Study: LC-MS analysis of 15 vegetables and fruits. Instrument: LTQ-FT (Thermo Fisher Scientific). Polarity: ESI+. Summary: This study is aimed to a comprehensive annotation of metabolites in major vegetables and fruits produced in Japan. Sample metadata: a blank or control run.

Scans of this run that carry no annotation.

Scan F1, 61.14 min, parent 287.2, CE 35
> 50 %: 269.1
≤ 10 %: 111.0 / 149.2 / 173.3 / 213.2 / 241.1 / 243.1 / 245.9 / 255.2 / 259.0 / 263.7 / 269.9

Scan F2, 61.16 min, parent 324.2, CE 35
> 50 %: 268.1

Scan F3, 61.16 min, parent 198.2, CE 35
> 50 %: 82.9 / 94.9 / 97.0 / 107.0 / 121.0
10–50 %: 66.9 / 68.9 / 70.9 / 71.9 / 78.9 / 81.0 / 84.8 / 85.9 / 92.9 / 99.9 / 110.9 / 114.0 / 125.0 / 128.0 / 135.0 / 163.0 / 180.2

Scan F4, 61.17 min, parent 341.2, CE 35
> 50 %: 325.2
≤ 10 %: 307.2

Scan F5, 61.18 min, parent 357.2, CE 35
> 50 %: 339.3
≤ 10 %: 315.8 / 321.3

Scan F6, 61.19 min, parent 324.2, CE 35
> 50 %: 268.1

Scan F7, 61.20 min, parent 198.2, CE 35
> 50 %: 82.8 / 94.9 / 96.9 / 106.9 / 120.9
10–50 %: 66.9 / 68.9 / 70.9 / 72.0 / 78.9 / 80.8 / 85.9 / 93.0 / 99.9 / 109.0 / 110.9 / 114.0 / 124.9 / 128.1 / 156.1 / 163.0 / 180.1

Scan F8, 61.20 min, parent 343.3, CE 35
> 50 %: 325.2

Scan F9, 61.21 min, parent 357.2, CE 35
> 50 %: 339.2
≤ 10 %: 245.2 / 315.7 / 321.3

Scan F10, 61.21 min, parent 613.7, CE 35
> 50 %: 307.5 / 349.3
10–50 %: 221.0 / 305.2 / 306.2 / 306.9 / 309.1 / 351.2 / 358.9 / 409.2 / 415.3 / 455.0 / 472.9 / 520.3 / 566.9 / 571.0 / 575.6 / 586.0 / 595.2 / 596.1 / 598.4 / 611.0

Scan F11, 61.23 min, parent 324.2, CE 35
> 50 %: 268.1

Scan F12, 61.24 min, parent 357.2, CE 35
> 50 %: 339.2
≤ 10 %: 315.8 / 321.2

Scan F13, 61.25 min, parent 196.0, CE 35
> 50 %: 138.9 / 154.8
10–50 %: 88.9 / 151.6 / 161.0 / 175.3 / 177.9 / 184.3
≤ 10 %: 81.2 / 83.9 / 99.7 / 136.1 / 137.1 / 138.0 / 139.9 / 149.9 / 152.3 / 172.7 / 178.9 / 187.0

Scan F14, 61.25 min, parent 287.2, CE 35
> 50 %: 269.2
10–50 %: 199.1 / 213.0 / 227.0 / 255.1
≤ 10 %: 125.0 / 186.9 / 203.0 / 205.1 / 225.0 / 243.2 / 244.1 / 245.4 / 251.0 / 259.2 / 273.0 / 278.0

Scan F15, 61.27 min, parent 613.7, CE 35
> 50 %: 305.3 / 307.5 / 455.2 / 595.1 / 595.9
10–50 %: 229.2 / 241.4 / 255.2 / 265.0 / 349.2 / 415.4 / 438.3 / 443.2 / 511.0 / 519.3 / 525.6 / 566.8 / 571.6 / 581.2 / 594.2 / 598.6 / 613.5

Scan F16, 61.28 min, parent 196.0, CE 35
> 50 %: 154.8
10–50 %: 138.0 / 139.0 / 151.9 / 161.0 / 175.5 / 177.8
≤ 10 %: 89.7 / 94.9 / 110.9 / 123.0 / 133.9 / 136.0 / 149.9 / 153.1 / 168.0 / 178.8 / 182.1 / 184.2

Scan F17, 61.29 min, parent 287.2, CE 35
> 50 %: 269.1
10–50 %: 231.2 / 255.1
≤ 10 %: 146.9 / 159.0 / 161.1 / 162.9 / 177.1 / 213.1 / 225.0 / 227.2 / 243.2 / 245.3 / 259.2 / 266.5

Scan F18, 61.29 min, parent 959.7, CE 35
> 50 %: 807.1 / 846.9 / 871.9
10–50 %: 959.4

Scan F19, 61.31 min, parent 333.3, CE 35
> 50 %: 193.0 / 287.2 / 315.1
10–50 %: 116.9 / 139.1 / 140.9 / 174.9 / 198.7 / 249.1 / 256.9 / 275.2 / 291.6 / 304.8 / 305.4 / 312.4
≤ 10 %: 135.0 / 151.1 / 192.3 / 235.2 / 306.2 / 317.7 / 324.3

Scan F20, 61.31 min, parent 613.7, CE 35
> 50 %: 595.1
10–50 %: 289.4 / 300.9 / 305.3 / 306.4 / 307.4 / 308.3 / 349.4 / 385.4 / 397.0 / 399.3 / 455.2 / 499.1 / 556.6 / 568.9 / 569.8 / 585.1 / 605.8 / 614.0
≤ 10 %: 272.1 / 558.2 / 567.6

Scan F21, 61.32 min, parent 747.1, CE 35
> 50 %: 633.6 / 701.0 / 716.1 / 717.6
10–50 %: 265.1 / 385.3 / 394.8 / 411.5 / 423.1 / 473.6 / 502.5 / 513.1 / 548.3 / 555.2 / 571.2 / 631.4 / 649.5 / 702.5 / 709.4 / 728.4 / 729.5 / 737.6

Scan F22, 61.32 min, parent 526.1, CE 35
> 50 %: 385.2 / 507.5 / 508.2
10–50 %: 177.1 / 239.0 / 275.1 / 279.1 / 283.2 / 316.2 / 324.9 / 327.3 / 340.1 / 355.7 / 367.4 / 382.3 / 409.3 / 445.3 / 454.3 / 483.0 / 490.2 / 509.3 / 517.4

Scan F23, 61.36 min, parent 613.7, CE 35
> 50 %: 307.4 / 595.5
10–50 %: 221.1 / 243.0 / 287.0 / 305.3 / 306.4 / 325.2 / 348.2 / 349.4 / 367.4 / 415.4 / 455.0 / 473.1 / 488.9 / 510.5 / 517.6 / 526.4 / 539.2 / 559.2 / 564.3 / 596.5

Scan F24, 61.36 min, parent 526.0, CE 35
> 50 %: 367.1 / 385.3 / 395.1 / 468.5 / 481.0 / 507.4 / 508.3 / 509.3
10–50 %: 162.1 / 177.0 / 221.0 / 236.2 / 261.0 / 275.1 / 282.9 / 309.1 / 327.2 / 351.1 / 369.2 / 412.0 / 485.1 / 496.0

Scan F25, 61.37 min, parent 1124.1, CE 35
> 50 %: 534.0 / 992.2 / 1124.4
10–50 %: 659.9 / 685.1 / 780.0 / 843.3 / 991.2 / 1085.6 / 1108.9

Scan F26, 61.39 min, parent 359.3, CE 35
> 50 %: 341.1
10–50 %: 323.3
≤ 10 %: 271.0 / 312.9 / 318.0 / 344.0

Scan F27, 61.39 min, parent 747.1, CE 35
> 50 %: 447.8 / 552.2 / 728.3
10–50 %: 221.1 / 461.2 / 486.0 / 512.3 / 513.2 / 532.3 / 588.4 / 645.2 / 661.5 / 670.5 / 674.4 / 677.2 / 685.1 / 702.1 / 711.2 / 717.0
≤ 10 %: 729.0

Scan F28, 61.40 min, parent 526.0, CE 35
> 50 %: 327.1 / 367.1 / 507.9 / 509.0
10–50 %: 177.2 / 219.2 / 308.9 / 310.3 / 336.6 / 339.3 / 353.0 / 385.0 / 461.1 / 484.7 / 502.7 / 517.2 / 526.4
≤ 10 %: 221.0 / 329.2 / 409.1 / 465.3 / 467.4

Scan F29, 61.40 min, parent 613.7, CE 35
> 50 %: 455.0 / 567.4 / 595.4
10–50 %: 305.3 / 307.3 / 308.5 / 309.3 / 315.3 / 331.4 / 411.8 / 413.4 / 415.2 / 453.4 / 454.3 / 539.5 / 549.1 / 568.1 / 570.5 / 575.8 / 576.8 / 577.4 / 596.3

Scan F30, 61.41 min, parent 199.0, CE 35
> 50 %: 80.9 / 82.9 / 96.9 / 107.0 / 157.9
10–50 %: 66.8 / 68.8 / 71.8 / 78.8 / 84.0 / 92.8 / 94.7 / 100.0 / 110.9 / 113.9 / 120.9 / 122.0 / 123.1 / 125.0 / 128.1 / 163.1 / 181.0
